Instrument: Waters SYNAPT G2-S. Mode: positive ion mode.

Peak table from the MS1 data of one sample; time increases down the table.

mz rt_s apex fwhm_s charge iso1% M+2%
439.172 168 1.5e2 20 - - -
195.111 168 1.5e2 14 - - -
487.500 169 3.8e2 11 - - -
173.078 169 3.3e2 9 - - -
195.123 169 1.4e2 14 - - -
359.241 170 4.4e2 15 - - -
213.112 170 2.2e2 23 - - -
112.111 170 2.1e2 25 - - -
659.478 170 2.0e2 14 - - -
167.154 170 1.9e2 14 - - -
376.356 170 1.6e2 31 - - -
125.070 170 1.5e2 19 - - -
780.145 171 2.1e2 21 - - -
166.097 171 1.9e2 10 - - -
337.177 171 1.7e2 8 - - -
614.483 171 1.7e2 16 - - -
183.193 171 1.6e2 17 - - -
685.194 172 4.8e2 7 - - -
241.272 172 3.5e2 12 - - -
393.293 172 2.0e2 9 - - -
335.123 172 1.8e2 16 - - -
402.408 172 1.8e2 12 - - -
271.163 172 1.7e2 11 - - -
716.161 172 1.7e2 11 - - -
281.050 172 1.7e2 27 - - -
226.191 172 1.6e2 13 - - -
693.181 173 2.8e2 22 - - -
388.390 174 3.7e2 8 - - -
247.165 174 2.9e2 32 - - -
685.210 174 2.9e2 9 - - -
344.981 174 2.3e2 17 - - -
268.032 174 1.8e2 10 - - -
228.006 174 1.6e2 13 - - -
158.995 174 1.5e2 12 - - -
230.247 175 2.9e2 18 - - -
715.159 175 2.7e2 11 - - -
180.977 175 2.5e2 6 - - -
209.172 175 1.9e2 14 - - -
327.380 175 1.7e2 8 - - -
441.294 175 1.4e2 15 - - -
355.069 176 1.9e2 19 - - -
310.199 176 1.7e2 5 - - -
271.168 176 1.6e2 4 - - -
413.261 177 4.6e2 6 1 29 -
731.129 177 2.2e2 16 - - -
516.541 177 2.1e2 17 - - -
275.106 178 3.1e2 14 - - -
404.989 178 3.1e2 14 - - -
309.009 178 2.8e2 25 - - -
214.952 178 2.2e2 14 - - -
526.428 178 1.8e2 14 - - -
192.138 178 1.6e2 15 - - -
711.210 180 3.8e2 30 - - -
323.992 180 3.3e2 32 - - -
194.117 180 2.6e2 24 - - -
225.023 180 2.4e2 5 - - -
429.237 180 2.0e2 36 - - -
174.088 180 1.9e2 7 - - -
157.974 180 1.6e2 15 - - -
126.055 181 3.6e2 11 - - -
762.211 181 2.7e2 11 - - -
258.996 181 2.2e2 14 - - -
637.467 181 1.5e2 19 - - -
464.998 182 3.4e2 6 - - -
399.250 182 2.2e2 13 - - -
376.358 182 2.0e2 10 - - -
359.121 182 1.6e2 22 - - -
226.022 182 1.4e2 11 - - -
228.011 183 2.9e2 8 - - -
278.954 183 2.0e2 10 - - -
460.478 183 1.6e2 9 - - -
405.990 183 1.5e2 15 - - -
184.995 183 1.5e2 8 - - -
367.021 185 3.8e2 6 1 28 -
762.226 185 1.6e2 6 - - -
329.008 185 1.4e2 9 - - -
215.126 185 1.4e2 15 - - -
536.165 186 2.3e2 5 - - -
551.631 186 2.2e2 13 - - -
449.022 186 1.9e2 11 - - -
423.197 187 2.2e2 37 - - -
100.024 187 1.5e2 7 - - -
420.966 188 3.3e2 8 - - -
836.227 188 2.2e2 12 - - -
163.968 188 1.9e2 7 - - -
360.955 188 1.8e2 40 - - -
280.978 188 1.5e2 17 - - -
323.197 188 1.4e2 14 - - -
323.988 189 2.6e2 20 - - -
101.019 189 2.1e2 8 - - -
609.339 189 1.8e2 25 - - -
570.595 189 1.7e2 34 - - -
316.994 189 1.6e2 9 - - -
243.022 190 3.8e2 7 - - -
102.009 190 2.8e2 5 - - -
175.131 191 2.0e2 10 - - -
267.035 191 1.9e2 24 - - -
245.017 191 1.8e2 30 - - -
324.989 192 2.6e2 6 - - -
199.178 192 2.2e2 8 - - -
165.113 193 4.1e2 58 - - -
228.007 193 3.2e2 13 - - -
711.200 193 3.1e2 24 - - -
550.619 193 2.6e2 10 - - -
194.118 193 2.6e2 10 - - -
125.083 193 1.5e2 10 - - -
102.968 194 3.2e2 16 - - -
384.995 194 2.7e2 19 - - -
340.988 194 2.6e2 14 - - -
486.990 194 1.9e2 11 - - -
182.998 196 3.7e2 16 - - -
301.019 196 3.7e2 18 - - -
268.033 196 2.3e2 17 - - -
273.166 196 2.1e2 28 - - -
779.146 196 2.0e2 16 1 48 -
466.000 196 1.8e2 11 - - -
368.423 196 1.7e2 35 - - -
161.040 196 1.5e2 15 - - -
404.991 197 3.5e2 9 - - -
375.212 197 3.2e2 15 - - -
327.008 197 2.6e2 12 - - -
244.018 197 2.4e2 8 - - -
103.006 197 2.0e2 19 - - -
496.952 197 1.9e2 19 - - -
761.204 197 1.8e2 10 - - -
439.170 197 1.7e2 10 - - -
224.026 198 3.2e2 14 - - -
129.138 198 2.7e2 11 - - -
107.060 198 1.9e2 25 - - -
659.481 198 1.4e2 13 - - -
247.003 199 4.0e2 12 - - -
367.017 199 3.8e2 7 - - -
180.978 199 3.2e2 10 - - -
163.969 199 2.1e2 5 - - -
158.996 199 2.0e2 19 - - -
348.322 199 1.9e2 14 - - -
188.175 199 1.8e2 17 - - -
184.995 199 1.8e2 11 - - -
342.985 199 1.6e2 12 - - -
332.356 199 1.6e2 8 - - -
420.969 200 4.7e2 10 - - -
243.019 200 4.3e2 21 - - -
309.009 200 3.5e2 20 - - -
145.028 200 3.3e2 22 - - -
480.976 200 3.0e2 28 - - -
324.985 200 2.9e2 23 - - -
258.996 200 2.7e2 11 - - -
153.138 200 2.4e2 11 - - -
214.955 200 2.3e2 12 - - -
212.175 200 1.7e2 14 - - -
278.954 200 1.6e2 12 - - -
260.958 201 2.9e2 11 - - -
267.037 201 2.5e2 5 - - -
241.273 201 2.2e2 13 - - -
210.993 201 2.1e2 5 - - -
112.112 201 1.9e2 14 - - -
335.125 201 1.6e2 38 - - -
389.013 202 2.6e2 9 - - -
143.019 203 4.7e2 11 - - -
155.974 203 4.0e2 6 - - -
177.112 203 2.0e2 23 - - -
116.986 203 2.0e2 17 - - -
150.114 203 1.8e2 11 - - -
174.126 203 1.4e2 13 - - -
711.207 204 4.0e2 15 - - -
506.274 204 1.6e2 17 - - -
122.081 205 3.9e2 11 - - -
693.174 205 3.7e2 7 - - -
198.076 205 2.0e2 6 - - -
272.149 205 1.5e2 23 - - -
354.283 206 4.5e2 23 - - -
139.050 206 2.7e2 6 - - -
212.237 207 4.7e2 46 - - -
194.117 207 4.2e2 21 - - -
258.278 207 4.1e2 18 - - -
167.117 207 3.1e2 6 - - -
271.165 207 3.0e2 5 - - -
138.053 207 2.4e2 12 - - -
181.169 207 2.3e2 15 - - -
281.088 207 2.0e2 15 - - -
167.154 207 1.9e2 9 - - -
516.542 207 1.9e2 13 - - -
835.221 207 1.9e2 11 - - -
181.134 207 1.9e2 17 - - -
152.071 207 1.5e2 15 - - -
762.220 208 3.3e2 19 - - -
158.117 208 3.2e2 10 - - -
183.195 208 2.6e2 10 - - -
149.081 208 2.1e2 5 - - -
150.112 208 1.5e2 14 - - -
365.135 208 1.4e2 15 - - -
226.107 209 4.8e2 20 - - -
126.055 209 4.6e2 16 - - -
348.326 209 3.8e2 17 - - -
399.249 209 2.4e2 51 - - -
308.183 209 2.0e2 14 - - -
195.121 209 1.9e2 24 - - -
460.476 209 1.7e2 13 - - -
516.534 209 1.5e2 11 - - -
182.083 209 1.5e2 8 - - -
